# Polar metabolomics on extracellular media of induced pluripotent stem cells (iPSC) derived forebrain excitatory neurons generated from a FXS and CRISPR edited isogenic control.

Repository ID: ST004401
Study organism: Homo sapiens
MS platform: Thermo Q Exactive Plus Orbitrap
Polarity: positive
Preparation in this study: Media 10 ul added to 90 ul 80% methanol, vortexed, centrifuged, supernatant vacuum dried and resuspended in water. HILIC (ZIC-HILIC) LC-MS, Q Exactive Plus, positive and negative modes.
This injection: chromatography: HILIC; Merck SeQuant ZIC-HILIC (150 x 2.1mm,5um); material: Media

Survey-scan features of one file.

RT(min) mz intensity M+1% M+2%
9.63 75.094 3.0e4 - -
9.65 274.023 8.7e4 - -
9.65 110.067 7.4e4 - -
9.65 140.002 5.4e4 - -
9.65 150.066 5.1e4 - -
9.67 273.144 2.0e5 - -
9.67 246.133 1.7e5 - -
9.67 189.123 1.1e5 - -
9.67 412.064 8.9e4 - -
9.67 294.118 7.1e4 - -
9.67 165.051 6.6e4 - -
9.67 139.988 5.9e4 - -
9.67 208.108 5.4e4 - -
9.67 188.071 4.4e4 - -
9.67 528.087 4.4e4 - -
9.67 225.123 4.3e4 - -
9.67 252.098 4.0e4 - -
9.67 215.158 4.0e4 - -
9.67 176.082 3.8e4 - -
9.70 427.039 4.8e5 15 -
9.70 74.061 4.6e5 - -
9.70 156.071 2.0e5 - -
9.70 295.150 1.3e5 - -
9.70 171.088 1.1e5 - -
9.70 156.057 1.0e5 - -
9.70 110.076 9.1e4 - -
9.70 351.041 8.1e4 - -
9.70 158.045 7.4e4 - -
9.70 254.988 6.1e4 - -
9.70 194.066 5.8e4 - -
9.70 413.060 4.9e4 - -
9.70 232.140 4.6e4 - -
9.70 75.056 4.2e4 - -
9.70 118.074 4.1e4 - -
9.70 185.092 3.6e4 - -
9.70 189.113 3.4e4 - -
9.70 134.081 3.2e4 - -
9.72 318.079 5.1e5 14 -
9.72 93.045 4.7e5 - -
9.72 340.061 9.5e4 - -
9.72 176.055 9.1e4 - -
9.72 106.053 4.5e4 - -
9.72 115.095 3.4e4 - -
9.75 411.062 3.7e5 - -
9.75 433.044 2.7e5 29 15
9.75 308.098 1.2e5 - -
9.75 643.063 7.1e4 - -
9.75 198.025 6.9e4 - -
9.75 115.088 6.2e4 - -
9.75 450.102 5.5e4 - -
9.75 358.113 5.3e4 - -
9.75 181.028 4.5e4 - -
9.75 406.039 4.0e4 - -
9.75 178.036 3.7e4 - -
9.75 164.070 3.4e4 - -
9.75 111.044 3.2e4 - -
9.75 186.149 3.1e4 - -
9.77 70.066 3.3e5 - -
9.77 156.071 2.7e5 - -
9.77 449.021 2.4e5 15 -
9.77 148.087 1.3e5 - -
9.77 126.092 1.2e5 - -
9.77 118.082 1.1e5 - -
9.77 217.032 9.5e4 - -
9.77 110.068 8.2e4 - -
9.77 188.082 7.2e4 - -
9.77 192.077 6.2e4 - -
9.77 198.076 5.9e4 - -
9.77 221.003 5.6e4 - -
9.77 261.121 5.6e4 - -
9.77 212.128 5.4e4 - -
9.77 280.040 5.1e4 - -
9.77 137.107 4.8e4 - -
9.77 320.134 4.5e4 - -
9.77 228.123 4.5e4 - -
9.77 112.051 4.3e4 - -
9.77 184.108 3.9e4 - -
9.77 171.138 3.8e4 - -
9.77 162.091 3.6e4 - -
9.77 156.015 3.6e4 - -
9.77 149.107 3.3e4 - -
9.77 204.087 3.3e4 - -
9.77 221.074 3.2e4 - -
9.77 143.154 3.2e4 - -
9.77 154.061 3.1e4 - -
9.79 190.097 4.2e5 10 11
9.79 198.087 2.1e5 - -
9.79 96.045 2.0e5 - -
9.79 154.050 1.1e5 - -
9.79 218.125 8.2e4 - -
9.79 97.029 6.9e4 - -
9.79 234.087 6.1e4 - -
9.79 112.040 5.9e4 - -
9.79 155.045 5.5e4 - -
9.79 168.102 5.4e4 - -
9.79 153.066 4.6e4 - -
9.79 466.994 4.4e4 - -
9.79 173.129 4.3e4 - -
9.79 176.092 3.8e4 - -
9.79 133.098 3.7e4 - -
9.79 180.066 3.7e4 - -
9.79 118.123 2.9e4 - -
9.79 462.015 2.8e4 - -
9.82 123.055 4.1e5 - -
9.82 282.082 3.0e5 10 -
9.82 649.068 9.5e4 - -
9.82 122.060 8.5e4 - -
9.82 665.045 8.0e4 - -
9.82 154.123 5.5e4 - -
9.82 252.071 4.3e4 - -
9.82 179.118 3.6e4 - -
9.82 91.095 3.6e4 - -
9.82 258.046 3.5e4 - -
9.82 171.077 3.4e4 - -
9.82 168.066 3.0e4 - -
9.82 179.093 2.8e4 - -
9.84 264.071 7.6e4 - -
9.84 163.133 5.4e4 - -
9.84 160.097 4.1e4 - -
9.84 252.144 4.1e4 - -
9.84 237.164 3.3e4 - -
9.87 206.093 5.9e4 - -
9.87 304.064 5.6e4 - -
9.87 100.051 3.8e4 - -
9.87 157.028 3.2e4 - -
9.87 269.211 2.7e4 - -
9.89 176.071 3.9e4 - -
9.89 82.066 3.5e4 - -
9.89 254.175 3.2e4 - -
9.89 553.003 2.6e4 - -
9.92 358.972 6.8e4 - -
9.92 197.129 3.6e4 - -
9.92 158.165 3.6e4 - -
9.94 105.104 2.5e5 - -
9.94 115.964 4.1e4 - -
9.94 194.092 2.9e4 - -
9.96 98.097 9.1e4 - -
9.96 166.123 3.5e4 - -
9.96 203.184 3.3e4 - -
9.96 232.040 2.7e4 - -
9.99 104.073 3.5e5 - -
9.99 156.981 4.8e4 - -
9.99 149.107 4.1e4 - -
10.01 178.059 4.1e5 - -
10.01 200.041 7.8e4 - -
10.01 165.139 6.3e4 - -
10.01 169.142 3.6e4 - -
10.04 220.925 7.3e4 - -
10.04 445.165 4.3e4 - -
10.04 131.082 3.9e4 - -
10.08 105.104 5.5e5 - -
10.08 104.098 3.3e5 - -
10.08 70.066 2.2e5 - -
10.08 203.007 1.7e5 - -
10.08 136.950 6.4e4 - -
10.08 183.149 5.1e4 - -
10.08 197.008 5.0e4 - -
10.11 201.973 9.2e4 - -
10.11 146.165 6.0e4 - -
10.11 202.922 5.7e4 - -
10.11 186.112 5.3e4 - -
10.11 157.083 4.9e4 - -
10.11 124.112 4.2e4 - -
10.13 104.118 3.2e5 - -
10.13 175.119 3.1e5 - -
10.13 104.141 1.9e5 - -
10.13 104.099 1.6e5 - -
10.13 171.109 4.8e4 - -
10.13 305.134 4.7e4 - -
10.16 186.944 4.4e4 - -
10.16 108.056 4.4e4 - -
10.18 74.061 2.9e5 - -
10.18 217.130 2.1e5 - -
10.18 112.112 4.6e4 - -
10.18 201.160 3.8e4 - -
10.20 70.066 3.4e5 - -
10.20 221.186 2.9e5 - -
10.20 548.260 2.6e5 23 -
10.20 247.129 1.8e5 - -
10.20 359.153 1.0e5 - -
10.20 295.150 9.1e4 - -
10.20 476.227 5.7e4 - -
10.20 144.928 5.6e4 - -
10.20 186.912 4.7e4 - -
10.23 293.182 1.1e5 - -
10.23 111.069 5.4e4 - -
10.25 95.061 5.2e5 - -
10.25 282.082 4.7e5 19 -
10.25 331.147 4.4e5 15 -
10.25 287.121 1.3e5 - -
10.25 155.093 1.2e5 - -
10.25 173.140 1.2e5 - -
10.25 273.144 8.9e4 - -
10.25 326.046 7.4e4 - -
10.25 192.102 4.1e4 - -
10.28 323.145 2.4e5 - -
10.28 304.064 2.3e5 - -
10.28 520.254 1.4e5 - -
10.28 130.098 1.3e5 - -
10.28 133.101 7.6e4 - -
